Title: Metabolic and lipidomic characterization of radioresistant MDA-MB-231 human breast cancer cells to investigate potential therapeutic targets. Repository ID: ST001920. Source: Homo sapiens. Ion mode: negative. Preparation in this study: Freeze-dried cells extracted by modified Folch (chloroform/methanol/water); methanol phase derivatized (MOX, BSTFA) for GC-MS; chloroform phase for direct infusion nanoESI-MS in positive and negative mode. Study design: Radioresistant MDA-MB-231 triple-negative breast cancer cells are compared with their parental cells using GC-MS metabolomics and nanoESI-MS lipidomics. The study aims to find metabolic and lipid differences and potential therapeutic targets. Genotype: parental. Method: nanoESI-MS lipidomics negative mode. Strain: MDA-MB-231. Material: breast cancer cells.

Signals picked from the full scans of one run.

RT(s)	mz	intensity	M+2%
81	533.7	2.1e3	-
81	787.3	5.5e3	-
81	586.5	5.5e3	-
81	558.2	4.4e3	-
81	1040.6	2.8e3	-
81	1067.6	2.6e3	-
81	648.3	2.2e3	-
81	635.1	2.1e3	-
81	749.5	2.4e3	-
81	616.4	4.0e3	-
81	569.2	2.6e3	-
81	828.5	2.4e3	-
81	636.2	2.2e3	-
82	534.2	3.1e3	-
82	557.7	2.8e3	-
82	864.0	2.7e3	-
82	558.5	4.6e3	-
82	750.5	2.3e3	-
82	610.6	4.6e3	-
82	789.7	4.2e3	-
82	559.9	3.8e3	-
82	607.4	3.6e3	-
82	576.1	3.4e3	-
82	568.1	5.4e3	-
82	510.0	2.8e3	-
82	819.4	2.8e3	-
82	557.4	2.7e3	-
82	582.8	4.0e3	-
82	790.4	4.0e3	-
82	590.1	4.0e3	-
82	805.4	2.7e3	-
82	630.0	2.4e3	-
82	511.3	3.7e3	-
82	540.1	2.8e3	-
82	807.2	3.7e3	-
82	593.2	3.4e3	-
82	600.1	3.1e3	-
82	550.8	2.7e3	-
82	617.1	3.9e3	-
82	591.2	3.1e3	-
